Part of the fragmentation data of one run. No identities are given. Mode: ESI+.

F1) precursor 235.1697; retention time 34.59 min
1. '218.0303','150'
2. '217.2074','400'
3. '207.0977','58'
4. '193.2017','177'
5. '179.1989','161'
6. '165.1180','110'
7. '149.1937','53'
8. '123.0118','53'
9. '118.0304','1000'
10. '112.9967','55'

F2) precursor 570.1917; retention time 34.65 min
1. '553.5087','814'
2. '552.5456','583'
3. '551.4352','286'
4. '535.5417','169'
5. '521.2187','1000'
6. '514.4736','156'
7. '513.5135','120'
8. '509.6216','187'
9. '485.2561','165'
10. '373.0891','210'

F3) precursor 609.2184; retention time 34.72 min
1. '592.5356','762'
2. '591.6417','1000'
3. '590.8703','895'
4. '568.0460','198'
5. '553.4608','819'
6. '552.6837','361'
7. '551.5236','515'
8. '549.3115','396'
9. '495.3029','282'
10. '355.0947','830'

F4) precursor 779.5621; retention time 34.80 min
1. '767.6775','285'
2. '761.7737','384'
3. '744.7310','278'
4. '721.5359','1000'
5. '720.5345','572'
6. '709.9319','451'
7. '695.0505','305'
8. '693.9088','299'
9. '655.8248','839'
10. '594.6353','277'

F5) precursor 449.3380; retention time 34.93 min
1. '432.3651','61'
2. '431.4175','1000'
3. '407.4793','50'
4. '403.4712','75'
5. '391.2316','60'
6. '386.2284','53'
7. '364.9049','61'
8. '205.2276','48'
9. '151.0964','54'
10. '109.0306','61'

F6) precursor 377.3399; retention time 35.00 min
1. '359.3928','1000'
2. '318.2608','77'
3. '317.2532','95'
4. '293.0932','178'
5. '292.2831','103'
6. '247.1941','72'
7. '207.2057','75'
8. '195.2280','212'
9. '135.1393','85'
10. '123.1484','91'

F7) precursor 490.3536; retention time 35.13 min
1. '484.4420','44'
2. '481.4757','52'
3. '473.3814','1000'
4. '472.5447','270'
5. '455.2457','123'
6. '430.1183','65'
7. '427.3212','29'
8. '405.0229','51'
9. '329.3047','133'
10. '151.1110','68'

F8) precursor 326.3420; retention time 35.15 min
1. '326.3419','1000'
2. '270.3165','12'
3. '251.0394','9'
4. '243.8831','7'
5. '233.0358','16'
6. '215.0712','16'
7. '164.9201','20'
8. '153.0701','13'
9. '128.9520','9'
10. '98.9839','14'

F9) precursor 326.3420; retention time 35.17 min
1. '310.3470','133'
2. '309.3580','436'
3. '291.2321','131'
4. '285.2779','80'
5. '283.1845','98'
6. '267.1694','156'
7. '251.0147','1000'
8. '239.2419','82'
9. '215.2371','80'
10. '175.0522','80'

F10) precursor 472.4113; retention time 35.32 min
1. '464.8121','157'
2. '455.3863','809'
3. '454.3734','338'
4. '429.2778','237'
5. '428.3990','124'
6. '427.3822','511'
7. '417.2741','1000'
8. '416.2312','260'
9. '414.3563','339'
10. '311.2101','150'

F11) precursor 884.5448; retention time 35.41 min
1. '871.4658','372'
2. '866.8740','393'
3. '862.3664','397'
4. '843.3972','352'
5. '840.3102','457'
6. '825.6902','329'
7. '800.4725','918'
8. '799.4012','1000'
9. '764.6641','441'
10. '704.5624','386'

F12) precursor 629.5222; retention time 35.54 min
1. '629.5229','1000'
2. '614.4993','18'
3. '557.4771','11'
4. '543.4616','77'
5. '517.3976','337'
6. '487.3992','26'
7. '475.3995','79'
8. '461.3348','23'
9. '431.3368','183'
10. '363.2740','16'

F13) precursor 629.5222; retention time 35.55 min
1. '629.5270','52'
2. '543.4999','165'
3. '518.4664','31'
4. '517.4774','1000'
5. '500.5357','22'
6. '487.4588','85'
7. '475.4706','62'
8. '461.4146','56'
9. '431.4305','233'
10. '364.3224','29'

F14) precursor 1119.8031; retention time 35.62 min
1. '1035.2980','149'
2. '990.0744','138'
3. '957.5411','122'
4. '879.7227','94'
5. '735.3465','76'
6. '717.2709','92'
7. '716.3758','83'
8. '664.1338','78'
9. '571.5670','1000'
10. '509.0905','107'

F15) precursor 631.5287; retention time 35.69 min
1. '631.5297','1000'
2. '545.4691','29'
3. '544.4662','24'
4. '519.4037','121'
5. '518.4008','117'
6. '477.4062','39'
7. '476.4031','85'
8. '475.3986','28'
9. '433.3423','43'
10. '432.3395','56'

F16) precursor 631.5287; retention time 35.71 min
1. '545.5311','160'
2. '544.5187','133'
3. '519.4603','1000'
4. '518.4808','872'
5. '517.4810','155'
6. '488.4555','74'
7. '476.4557','130'
8. '433.4009','143'
9. '432.4008','193'
10. '431.3598','89'

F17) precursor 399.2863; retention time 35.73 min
1. '399.2882','1000'
2. '386.3467','36'
3. '381.3126','42'
4. '376.3676','44'
5. '304.6847','37'
6. '296.2939','44'
7. '199.0732','171'
8. '176.8328','37'
9. '128.9529','62'
10. '97.1014','37'

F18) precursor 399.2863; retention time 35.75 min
1. '382.4063','68'
2. '381.4367','319'
3. '355.0787','48'
4. '341.3211','40'
5. '339.3135','87'
6. '325.3325','48'
7. '299.1491','1000'
8. '273.2109','60'
9. '255.2250','143'
10. '198.9961','102'

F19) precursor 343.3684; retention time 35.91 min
1. '325.2359','1000'
2. '301.3046','249'
3. '286.1724','172'
4. '285.3177','290'
5. '284.2601','391'
6. '283.2913','355'
7. '255.2156','206'
8. '231.2321','163'
9. '225.1812','353'
10. '211.2470','413'

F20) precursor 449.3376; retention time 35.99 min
1. '433.2121','94'
2. '431.4001','1000'
3. '421.4145','70'
4. '413.4099','154'
5. '407.3631','85'
6. '404.4361','110'
7. '391.4455','120'
8. '389.3780','158'
9. '387.3664','82'
10. '123.0249','78'

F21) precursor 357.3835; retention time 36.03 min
1. '340.2698','1000'
2. '339.3415','558'
3. '299.1833','128'
4. '298.2100','351'
5. '297.1980','110'
6. '296.3325','227'
7. '287.2781','116'
8. '271.2975','161'
9. '111.1091','108'
10. '104.9566','108'

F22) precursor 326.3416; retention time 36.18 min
1. '309.3619','179'
2. '308.3466','588'
3. '298.3432','133'
4. '290.3551','98'
5. '282.0193','87'
6. '268.2424','131'
7. '267.1829','225'
8. '251.0827','1000'
9. '200.1316','120'
10. '183.1959','101'

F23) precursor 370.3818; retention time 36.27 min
1. '355.0930','89'
2. '353.4279','128'
3. '352.4155','1000'
4. '334.3518','58'
5. '317.3531','34'
6. '314.2719','25'
7. '296.3229','36'
8. '122.9584','20'

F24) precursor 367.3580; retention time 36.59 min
1. '367.3529','1000'
2. '151.1481','184'
3. '149.1325','233'
4. '137.1323','104'
5. '125.0958','135'
6. '123.1170','194'
7. '111.1167','157'
8. '109.1011','291'
9. '97.1009','168'
10. '95.0853','126'

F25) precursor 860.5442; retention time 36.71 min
1. '843.7969','227'
2. '842.7339','309'
3. '830.0536','321'
4. '802.5296','125'
5. '801.6539','1000'
6. '800.2731','141'
7. '778.1542','164'
8. '773.6492','203'
9. '690.5099','144'
10. '675.6594','238'

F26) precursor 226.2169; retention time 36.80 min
1. '209.1987','728'
2. '208.1448','1000'
3. '191.2400','223'
4. '184.0955','278'
5. '183.2043','201'
6. '177.9527','195'
7. '167.1602','813'
8. '166.0642','579'
9. '86.1003','376'
10. '72.0785','244'

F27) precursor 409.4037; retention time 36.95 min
1. '392.4499','73'
2. '391.4629','1000'
3. '353.3799','103'
4. '349.3473','132'
5. '193.1998','102'
6. '165.1334','177'
7. '151.0604','130'
8. '137.1245','71'
9. '123.0668','109'
10. '109.0657','111'

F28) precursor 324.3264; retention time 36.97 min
1. '307.3478','1000'
2. '306.3600','661'
3. '289.2714','166'
4. '279.2851','180'
5. '268.2945','569'
6. '264.2991','213'
7. '219.2615','183'
8. '128.0987','207'
9. '111.1261','207'
10. '97.0997','286'

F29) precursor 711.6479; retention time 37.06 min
1. '694.5855','519'
2. '693.6262','1000'
3. '655.3392','346'
4. '653.6426','348'
5. '652.5588','313'
6. '651.4512','269'
7. '627.2415','346'
8. '587.6470','419'
9. '488.8156','284'
10. '452.7069','290'

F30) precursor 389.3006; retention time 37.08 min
1. '387.3356','250'
2. '372.3734','526'
3. '371.3871','1000'
4. '354.3593','467'
5. '347.0750','149'
6. '345.2417','205'
7. '270.2538','216'
8. '265.1544','159'
9. '258.2875','175'
10. '132.1025','150'

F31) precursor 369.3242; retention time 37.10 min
1. '369.3241','1000'
2. '351.3450','270'
3. '334.9201','8'
4. '327.0755','20'
5. '324.3271','61'
6. '294.7318','8'
7. '258.7770','7'
8. '214.8094','8'
9. '128.8625','7'
10. '112.0762','17'

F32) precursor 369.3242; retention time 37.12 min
1. '352.4327','27'
2. '351.3878','1000'
3. '337.4159','23'
4. '327.3216','23'
5. '324.2968','77'
6. '309.3048','48'
7. '243.1765','30'
8. '113.1058','23'

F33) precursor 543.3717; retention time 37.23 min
1. '535.1379','113'
2. '526.3810','776'
3. '525.4581','1000'
4. '524.5082','127'
5. '497.4576','107'
6. '496.4441','107'
7. '487.3949','103'
8. '485.5035','250'
9. '483.2710','302'
10. '467.3469','202'

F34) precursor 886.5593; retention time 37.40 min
1. '869.6269','123'
2. '868.8208','121'
3. '828.5535','145'
4. '824.1779','77'
5. '799.7787','82'
6. '669.5602','96'
7. '626.6105','84'
8. '509.3414','1000'
9. '485.3380','497'
10. '283.3300','159'

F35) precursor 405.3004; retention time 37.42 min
1. '388.3147','162'
2. '387.4018','1000'
3. '373.3148','137'
4. '319.9967','119'
5. '293.2639','143'
6. '289.2460','130'
7. '275.1815','150'
8. '261.1293','247'
9. '247.0669','429'
10. '148.9786','458'

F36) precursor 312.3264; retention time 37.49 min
1. '295.2352','528'
2. '294.0338','1000'
3. '284.3040','182'
4. '270.1556','289'
5. '268.1361','234'
6. '257.2200','287'
7. '251.1676','165'
8. '227.0151','260'
9. '151.1672','192'
10. '74.0128','204'

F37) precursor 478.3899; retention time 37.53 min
1. '461.3226','352'
2. '460.3951','951'
3. '419.4445','90'
4. '405.3856','212'
5. '403.3397','79'
6. '393.0917','156'
7. '349.2741','260'
8. '347.2792','202'
9. '300.3727','1000'
10. '297.2133','123'

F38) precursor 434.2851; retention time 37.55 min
1. '426.1983','132'
2. '417.3725','421'
3. '416.4614','494'
4. '375.2269','139'
5. '349.2015','148'
6. '322.9195','320'
7. '322.1613','206'
8. '311.2590','1000'
9. '235.1586','181'
10. '105.0502','176'

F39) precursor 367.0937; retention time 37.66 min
1. '349.3059','1000'
2. '340.0536','289'
3. '331.3584','437'
4. '321.3628','158'
5. '310.3422','111'
6. '308.9440','748'
7. '191.1429','340'
8. '149.1308','126'
9. '122.9748','131'
10. '111.0388','113'

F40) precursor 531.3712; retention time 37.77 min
1. '523.0751','98'
2. '513.5684','1000'
3. '496.3832','266'
4. '485.5437','86'
5. '473.4813','306'
6. '471.2296','396'
7. '459.7059','117'
8. '449.2490','194'
9. '369.2565','87'
10. '147.0306','135'

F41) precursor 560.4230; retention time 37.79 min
1. '551.9052','159'
2. '543.5121','484'
3. '542.4395','775'
4. '541.5416','497'
5. '515.4038','478'
6. '502.4376','553'
7. '501.1193','289'
8. '500.2391','133'
9. '478.0653','133'
10. '473.3342','1000'

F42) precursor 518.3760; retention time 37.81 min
1. '473.3176','472'
2. '417.2555','1000'
3. '361.1926','639'

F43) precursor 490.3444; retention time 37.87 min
1. '481.3009','145'
2. '473.4509','881'
3. '472.5110','1000'
4. '455.4128','123'
5. '444.5065','103'
6. '432.4660','111'
7. '430.2920','310'
8. '405.1444','107'
9. '371.2280','138'
10. '310.2273','111'

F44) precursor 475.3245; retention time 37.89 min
1. '475.3242','84'
2. '419.2619','544'
3. '418.2593','162'
4. '363.1991','1000'
5. '362.1963','682'
6. '361.1926','100'
7. '307.1366','59'
8. '306.1335','84'
9. '305.1283','21'

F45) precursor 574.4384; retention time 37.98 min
1. '557.5327','1000'
2. '556.5338','397'
3. '555.8242','292'
4. '529.5821','449'
5. '516.5118','343'
6. '489.3847','373'
7. '475.4425','409'
8. '473.5027','444'
9. '311.3621','685'
10. '301.2144','447'

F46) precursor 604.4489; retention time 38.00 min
1. '587.4420','156'
2. '586.5078','293'
3. '569.7316','67'
4. '559.5118','127'
5. '544.3813','76'
6. '523.4564','65'
7. '492.5515','53'
8. '473.3725','267'
9. '262.7124','53'
10. '132.0426','1000'

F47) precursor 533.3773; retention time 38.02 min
1. '525.4341','107'
2. '524.6205','64'
3. '516.4977','106'
4. '515.5455','504'
5. '506.4911','48'
6. '487.4548','50'
7. '474.4402','661'
8. '473.4781','1000'
9. '413.2184','51'
10. '393.1076','58'

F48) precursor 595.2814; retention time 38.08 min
1. '578.1566','1000'
2. '576.5345','86'
3. '536.3860','27'
4. '322.0536','339'
5. '239.2822','295'

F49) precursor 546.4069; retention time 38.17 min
1. '529.5382','1000'
2. '528.7012','332'
3. '511.7365','73'
4. '503.8475','76'
5. '490.5169','109'
6. '488.5196','147'
7. '487.5618','102'
8. '486.5185','130'
9. '473.4453','659'
10. '413.2301','70'

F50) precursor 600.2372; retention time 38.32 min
1. '583.4426','1000'
2. '582.5690','197'
3. '581.6246','140'
4. '542.3224','81'
5. '539.7440','70'
6. '518.6027','63'
7. '515.3454','85'
8. '415.3157','77'
9. '327.3274','74'
10. '311.3262','104'

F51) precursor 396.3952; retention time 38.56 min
1. '379.4507','301'
2. '378.3958','1000'
3. '337.3721','118'
4. '336.3955','88'
5. '247.2727','73'
6. '191.1908','53'
7. '168.0962','57'
8. '165.1228','51'
9. '123.0677','49'
10. '96.0870','49'

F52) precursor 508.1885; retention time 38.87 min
1. '491.4510','43'
2. '490.4217','203'
3. '459.1505','1000'
4. '311.1656','26'
5. '237.0210','336'

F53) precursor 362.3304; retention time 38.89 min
1. '347.7893','257'
2. '345.2100','1000'
3. '344.3694','638'
4. '317.2845','162'
5. '316.2591','148'
6. '302.2435','291'
7. '288.3262','192'
8. '232.2166','184'
9. '150.0903','162'
10. '109.1288','201'

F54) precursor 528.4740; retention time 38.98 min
1. '519.4536','492'
2. '511.4352','1000'
3. '510.3603','992'
4. '483.5481','427'
5. '473.2996','457'
6. '470.5113','365'
7. '468.5316','406'
8. '443.3119','500'
9. '382.1410','259'
10. '377.1746','250'

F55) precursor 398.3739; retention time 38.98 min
1. '396.8000','224'
2. '380.3882','1000'
3. '352.3558','454'
4. '351.8505','237'
5. '340.8832','282'
6. '335.3599','230'
7. '202.7994','235'
8. '193.9551','235'
9. '128.9542','367'
10. '128.0710','386'

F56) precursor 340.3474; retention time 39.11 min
1. '323.3954','1000'
2. '322.3751','180'
3. '305.3647','494'
4. '284.2823','29'
5. '242.2991','28'
6. '208.2326','20'
7. '150.0889','22'
8. '135.0451','21'

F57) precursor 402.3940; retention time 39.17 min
1. '385.4108','677'
2. '384.3901','330'
3. '366.3589','91'
4. '357.2583','80'
5. '283.2912','267'
6. '163.1627','104'
7. '115.0880','1000'
8. '113.1302','112'
9. '99.0258','87'
10. '96.9636','160'

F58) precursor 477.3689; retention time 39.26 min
1. '461.2675','245'
2. '460.4248','1000'
3. '441.3754','214'
4. '432.7454','200'
5. '431.3347','197'
6. '417.4000','311'
7. '416.7027','260'
8. '391.6893','256'
9. '331.3217','174'
10. '137.0391','181'

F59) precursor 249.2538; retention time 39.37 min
1. '232.0991','55'
2. '231.2034','115'
3. '206.9641','28'
4. '176.0847','53'
5. '132.0508','1000'
6. '118.0822','240'

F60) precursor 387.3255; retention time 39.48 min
1. '370.3227','60'
2. '369.3518','438'
3. '329.2293','59'
4. '327.1903','87'
5. '313.2673','31'
6. '219.1262','94'
7. '202.1868','36'
8. '201.0990','1000'
9. '173.1187','74'
10. '109.0602','33'

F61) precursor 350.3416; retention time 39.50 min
1. '350.3434','1000'
2. '333.3758','103'
3. '332.1937','311'
4. '296.8689','36'
5. '290.1837','66'
6. '224.2008','40'
7. '207.0440','35'
8. '192.1458','36'
9. '151.1330','35'
10. '137.0377','35'

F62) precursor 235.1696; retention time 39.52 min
1. '217.1115','609'
2. '207.1050','136'
3. '189.2050','71'
4. '179.1071','183'
5. '175.9643','68'
6. '161.0470','135'
7. '151.1203','87'
8. '118.9666','47'
9. '118.1405','1000'
10. '81.0944','66'

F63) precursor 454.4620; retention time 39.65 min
1. '454.4678','276'
2. '437.3784','1000'
3. '436.3725','366'
4. '426.3131','54'
5. '419.4408','47'
6. '409.4736','81'
7. '394.3889','117'
8. '328.7667','57'
9. '312.3040','60'
10. '211.2161','55'

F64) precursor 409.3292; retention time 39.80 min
1. '392.3672','140'
2. '391.4328','1000'
3. '373.4073','143'
4. '353.3391','58'
5. '351.2964','41'
6. '349.2346','57'
7. '241.2855','37'
8. '225.2332','34'
9. '151.1579','128'
10. '123.1473','51'

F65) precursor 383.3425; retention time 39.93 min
1. '366.3235','290'
2. '365.3376','1000'
3. '351.2961','95'
4. '338.6663','172'
5. '327.2159','196'
6. '325.2632','89'
7. '323.4032','243'
8. '322.7701','137'
9. '165.0554','88'
10. '123.0239','105'

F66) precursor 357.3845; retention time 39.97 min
1. '340.2314','124'
2. '339.3591','1000'
3. '338.2634','60'
4. '315.3664','72'
5. '296.3005','57'
6. '274.9263','34'
7. '271.9324','35'
8. '269.0095','35'
9. '243.2057','45'
10. '231.0084','35'

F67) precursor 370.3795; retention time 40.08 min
1. '355.2307','196'
2. '354.2238','40'
3. '353.4344','1000'
4. '329.2513','48'
5. '301.2682','35'
6. '283.2432','122'
7. '259.2570','318'
8. '241.1028','83'
9. '147.1032','121'
10. '129.0961','83'

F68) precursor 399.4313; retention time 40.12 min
1. '382.3698','69'
2. '381.3741','269'
3. '353.4035','64'
4. '339.0702','47'
5. '300.2295','64'
6. '299.1231','1000'
7. '273.2560','123'
8. '255.1332','428'
9. '199.0025','151'
10. '128.9883','119'

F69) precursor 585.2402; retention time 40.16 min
1. '568.0681','1000'
2. '566.0908','31'
3. '340.0067','141'
4. '211.1036','161'

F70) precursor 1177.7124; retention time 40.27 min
1. '1159.7878','39'
2. '886.6938','1000'
3. '885.7049','389'
4. '884.7205','143'

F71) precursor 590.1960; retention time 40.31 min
1. '573.5566','1000'
2. '572.4758','389'
3. '571.6852','391'
4. '532.5314','144'
5. '531.5156','105'
6. '529.6715','139'
7. '528.2779','110'
8. '527.3736','112'
9. '449.4070','99'
10. '394.2948','79'

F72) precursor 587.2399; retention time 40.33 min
1. '570.2368','1000'
2. '569.4883','329'
3. '568.5105','33'
4. '529.3259','23'
5. '341.9627','116'
6. '340.0724','25'
7. '213.1224','62'
8. '212.1235','29'
9. '211.1082','198'

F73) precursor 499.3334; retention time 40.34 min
1. '499.3337','114'
2. '443.2713','1000'
3. '387.2083','163'

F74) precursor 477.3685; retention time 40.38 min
1. '469.3859','66'
2. '461.3229','73'
3. '460.3216','389'
4. '459.3778','1000'
5. '445.4456','94'
6. '441.4872','82'
7. '434.3231','72'
8. '432.4312','109'
9. '421.4509','62'
10. '417.3464','88'

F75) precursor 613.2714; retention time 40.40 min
1. '595.5047','1000'
2. '578.8963','306'
3. '553.0608','340'
4. '528.2284','434'
5. '455.3468','337'
6. '445.1177','342'
7. '358.1353','607'
8. '357.1164','493'
9. '356.0571','404'
10. '338.9651','244'

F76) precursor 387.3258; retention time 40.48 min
1. '387.3233','604'
2. '370.3968','40'
3. '369.4173','155'
4. '331.2325','96'
5. '219.1657','98'
6. '202.0764','28'
7. '201.0889','1000'
8. '173.0437','82'

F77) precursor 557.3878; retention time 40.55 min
1. '541.2856','127'
2. '540.5591','1000'
3. '539.5129','789'
4. '538.7793','138'
5. '521.8271','119'
6. '518.8548','122'
7. '501.3998','173'
8. '499.3331','236'
9. '497.4313','358'
10. '471.7504','136'

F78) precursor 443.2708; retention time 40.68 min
1. '443.2711','933'
2. '387.2084','1000'
3. '331.1461','333'
4. '275.0836','20'

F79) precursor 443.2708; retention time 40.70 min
1. '426.3005','29'
2. '425.3071','142'
3. '407.3632','35'
4. '398.3684','41'
5. '388.3080','102'
6. '387.2223','1000'
7. '385.2867','30'
8. '358.0614','21'
9. '331.1858','33'
10. '324.2951','35'

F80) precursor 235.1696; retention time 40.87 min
1. '218.1845','64'
2. '217.1675','245'
3. '205.0555','25'
4. '191.8409','21'
5. '179.1684','147'
6. '149.0886','23'
7. '123.0518','59'
8. '121.0978','24'
9. '118.0120','1000'

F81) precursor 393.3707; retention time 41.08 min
1. '376.3364','481'
2. '375.3811','1000'
3. '357.3795','129'
4. '281.2345','220'
5. '280.2522','187'
6. '167.1215','121'
7. '165.1247','144'
8. '151.0946','128'
9. '150.0131','183'
10. '149.1129','233'

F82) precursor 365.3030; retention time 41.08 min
1. '365.3053','1000'
2. '347.3290','37'
3. '280.9148','28'
4. '151.1506','29'
5. '128.9542','24'
6. '127.9019','24'
7. '123.1175','26'
8. '120.8506','25'
9. '109.1014','60'
10. '92.9223','23'

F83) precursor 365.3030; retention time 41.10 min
1. '348.4041','348'
2. '347.3661','1000'
3. '319.3226','128'
4. '309.3578','140'
5. '305.2660','172'
6. '280.0822','120'
7. '253.2981','96'
8. '249.2721','91'
9. '135.0181','95'
10. '123.1006','101'

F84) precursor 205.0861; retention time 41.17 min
1. '187.1885','499'
2. '177.1561','101'
3. '164.0527','476'
4. '163.0730','651'
5. '161.9323','113'
6. '148.9349','1000'
7. '146.9292','153'
8. '142.1025','197'
9. '135.1802','806'
10. '109.0971','74'

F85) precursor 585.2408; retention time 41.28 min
1. '576.4921','78'
2. '568.3917','1000'
3. '567.5146','555'
4. '549.0488','75'
5. '525.3510','122'
6. '500.3307','110'
7. '453.3820','74'
8. '411.3740','92'
9. '340.2394','75'
10. '211.2061','197'

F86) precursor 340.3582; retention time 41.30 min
1. '325.0133','65'
2. '322.3377','498'
3. '306.2703','47'
4. '297.2897','121'
5. '284.3553','1000'
6. '281.3212','51'
7. '268.3004','61'
8. '256.0923','49'
9. '174.1112','38'
10. '87.9322','68'

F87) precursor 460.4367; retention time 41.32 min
1. '443.4722','867'
2. '442.5121','464'
3. '424.8379','142'
4. '404.4449','347'
5. '401.2308','129'
6. '400.2819','618'
7. '375.0562','126'
8. '340.1727','142'
9. '131.0410','1000'
10. '112.9582','186'

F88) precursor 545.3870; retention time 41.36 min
1. '528.7023','141'
2. '527.5128','1000'
3. '503.4770','145'
4. '500.3867','291'
5. '489.3895','172'
6. '487.4152','167'
7. '486.3698','178'
8. '485.2498','304'
9. '470.3987','117'
10. '460.2003','186'

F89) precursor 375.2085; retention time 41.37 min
1. '375.2081','1000'
2. '319.1458','724'
3. '263.0833','178'

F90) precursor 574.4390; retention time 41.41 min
1. '557.5250','933'
2. '556.5495','1000'
3. '516.7145','308'
4. '515.6282','515'
5. '514.7325','508'
6. '500.6058','279'
7. '487.4390','532'
8. '313.3740','317'
9. '311.2796','322'
10. '292.2667','495'

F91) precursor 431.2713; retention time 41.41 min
1. '431.2702','122'
2. '375.2079','1000'
3. '319.1456','145'
4. '311.2929','30'
5. '208.9533','35'
6. '149.0235','22'
7. '98.9839','105'

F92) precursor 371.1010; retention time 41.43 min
1. '355.0692','115'
2. '352.3572','65'
3. '342.3731','170'
4. '325.3280','42'
5. '299.0612','122'
6. '285.0096','1000'
7. '281.0514','122'
8. '266.9988','376'
9. '195.0361','48'
10. '149.0446','61'

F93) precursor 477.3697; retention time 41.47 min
1. '468.5356','67'
2. '460.3823','434'
3. '459.4226','1000'
4. '433.8927','64'
5. '433.1876','66'
6. '432.3205','271'
7. '420.3557','73'
8. '417.2122','115'
9. '393.1724','75'
10. '102.0776','68'

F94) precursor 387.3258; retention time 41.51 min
1. '369.3134','170'
2. '329.0821','24'
3. '275.2708','22'
4. '243.1766','115'
5. '233.2109','22'
6. '219.2237','69'
7. '217.1435','86'
8. '202.1315','76'
9. '201.1033','1000'
10. '173.0865','89'

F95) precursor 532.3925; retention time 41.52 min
1. '487.3330','489'
2. '431.2705','1000'
3. '375.2078','688'

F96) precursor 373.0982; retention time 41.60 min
1. '357.0678','1000'
2. '287.0069','550'
3. '286.0105','91'
4. '285.0092','123'
5. '283.2635','48'
6. '283.0487','32'
7. '268.9963','145'
8. '266.9980','39'
9. '246.9624','41'
10. '128.9536','21'

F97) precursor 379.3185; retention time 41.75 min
1. '362.2815','1000'
2. '295.3134','487'
3. '281.3263','415'
4. '225.1821','637'
5. '211.1652','410'
6. '193.2313','392'
7. '183.1466','386'
8. '165.1754','356'
9. '151.1074','370'
10. '123.0908','365'

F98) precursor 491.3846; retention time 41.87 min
1. '482.7694','146'
2. '474.5063','218'
3. '473.4415','1000'
4. '435.2834','102'
5. '433.4636','132'
6. '431.3010','225'
7. '417.3731','107'
8. '379.3341','89'
9. '238.9188','97'
10. '235.2596','84'

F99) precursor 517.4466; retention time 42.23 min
1. '502.4563','103'
2. '445.4246','44'
3. '406.3260','23'
4. '405.3274','1000'
5. '363.3344','148'
6. '251.2157','21'

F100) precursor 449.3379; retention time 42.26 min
1. '433.1337','91'
2. '432.4054','154'
3. '431.4949','1000'
4. '413.3976','96'
5. '405.9660','81'
6. '404.3425','81'
7. '393.3152','324'
8. '389.3136','157'
9. '337.3398','76'
10. '123.0699','75'

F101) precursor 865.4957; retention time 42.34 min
1. '848.6341','35'
2. '847.5834','59'
3. '806.6747','38'
4. '527.2858','47'
5. '511.2913','33'
6. '510.3346','231'
7. '509.2610','1000'
8. '481.2158','64'
9. '464.2984','81'
10. '463.2621','505'

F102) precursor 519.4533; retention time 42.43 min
1. '504.6062','235'
2. '501.5754','197'
3. '459.3880','41'
4. '447.4822','61'
5. '407.3888','1000'
6. '406.3970','685'
7. '405.3938','86'
8. '365.3826','156'
9. '364.4391','150'
10. '363.4094','36'

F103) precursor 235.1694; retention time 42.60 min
1. '217.2201','300'
2. '207.2117','58'
3. '193.2259','137'
4. '189.1467','78'
5. '180.0807','41'
6. '179.0934','223'
7. '177.1179','79'
8. '175.1789','58'
9. '159.0469','75'
10. '118.1169','1000'

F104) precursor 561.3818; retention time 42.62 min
1. '553.0038','151'
2. '544.4624','534'
3. '543.5942','1000'
4. '525.7808','167'
5. '515.6508','150'
6. '501.4185','315'
7. '473.5619','242'
8. '361.3372','207'
9. '339.2775','127'
10. '226.9344','124'

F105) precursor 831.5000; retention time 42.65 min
1. '813.6932','24'
2. '790.9388','24'
3. '772.6715','26'
4. '771.7363','27'
5. '646.8000','42'
6. '589.7033','48'
7. '571.5206','365'
8. '549.5494','342'
9. '282.9694','1000'

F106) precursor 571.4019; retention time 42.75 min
1. '563.3904','107'
2. '562.7489','140'
3. '554.5773','403'
4. '553.6561','1000'
5. '552.6387','122'
6. '541.4442','108'
7. '527.5565','130'
8. '513.5262','139'
9. '511.3238','540'
10. '372.3809','128'

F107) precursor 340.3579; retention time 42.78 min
1. '325.1362','482'
2. '322.3671','1000'
3. '304.3221','638'
4. '295.2361','716'
5. '282.1932','284'
6. '235.1907','346'
7. '215.2005','333'
8. '211.2178','395'
9. '199.1418','304'
10. '96.1260','343'

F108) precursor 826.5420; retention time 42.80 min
1. '808.5993','419'
2. '768.6544','197'
3. '767.6563','368'
4. '766.8519','154'
5. '741.6019','1000'
6. '740.8138','188'
7. '739.3871','457'
8. '641.7385','196'
9. '489.3703','146'
10. '184.1219','467'

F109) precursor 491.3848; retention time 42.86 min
1. '483.1368','110'
2. '475.3835','126'
3. '474.5159','274'
4. '473.4456','1000'
5. '445.7406','244'
6. '433.4861','460'
7. '417.0942','141'
8. '331.3407','125'
9. '178.9737','178'
10. '137.9606','137'

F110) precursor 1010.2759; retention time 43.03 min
1. '993.2483','29'
2. '694.0523','21'
3. '676.4589','30'
4. '655.2935','31'
5. '654.2941','499'
6. '637.4926','24'
7. '636.3184','1000'
8. '608.2685','32'
9. '340.0760','104'

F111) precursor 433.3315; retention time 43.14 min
1. '415.4920','63'
2. '307.2065','308'
3. '293.1506','333'
4. '289.1240','1000'
5. '275.0732','785'
6. '148.9708','78'
7. '141.0502','892'
8. '127.0454','730'
9. '99.0611','192'
10. '85.0503','444'

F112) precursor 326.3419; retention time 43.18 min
1. '318.2760','121'
2. '309.1096','172'
3. '308.2581','465'
4. '298.3651','73'
5. '290.0165','95'
6. '280.3388','68'
7. '267.0688','239'
8. '252.1005','73'
9. '250.9926','1000'
10. '175.0815','83'

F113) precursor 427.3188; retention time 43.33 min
1. '410.4350','144'
2. '409.4345','409'
3. '408.8080','120'
4. '315.2390','282'
5. '307.2819','688'
6. '287.1598','277'
7. '269.1279','1000'
8. '217.0721','488'
9. '185.0805','170'
10. '128.9761','141'

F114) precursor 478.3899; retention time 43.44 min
1. '461.4905','23'
2. '460.5356','23'
3. '433.3805','1000'
4. '432.1960','32'

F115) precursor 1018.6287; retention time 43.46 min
1. '857.6085','432'
2. '856.6487','1000'

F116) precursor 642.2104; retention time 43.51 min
1. '625.5472','461'
2. '624.5043','477'
3. '623.2717','176'
4. '607.2529','178'
5. '606.4088','198'
6. '593.1682','1000'
7. '584.4579','236'
8. '445.0825','318'
9. '371.1096','793'
10. '355.1670','746'

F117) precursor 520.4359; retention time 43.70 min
1. '512.0075','167'
2. '504.1300','54'
3. '503.3239','1000'
4. '502.5247','677'
5. '485.5537','48'
6. '477.0548','71'
7. '474.6672','121'
8. '435.0643','96'
9. '359.4238','46'
10. '309.1968','46'

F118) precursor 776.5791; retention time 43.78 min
1. '759.6808','60'
2. '758.6335','283'
3. '717.5266','34'
4. '716.5218','23'
5. '690.6307','28'
6. '689.5491','115'
7. '653.7911','38'
8. '652.8654','22'
9. '591.7135','229'
10. '183.9781','1000'

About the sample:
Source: Homo sapiens
Instrument: LTQ Orbitrap Velos
Preparation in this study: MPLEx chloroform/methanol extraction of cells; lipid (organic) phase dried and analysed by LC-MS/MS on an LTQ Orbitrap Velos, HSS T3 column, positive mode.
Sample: treatment: mock infection (no virus); time: 24 h; material: primary lung fibroblasts; method: lipidomics LC-MS/MS, positive mode, HSS T3, LTQ Orbitrap Velos
Project: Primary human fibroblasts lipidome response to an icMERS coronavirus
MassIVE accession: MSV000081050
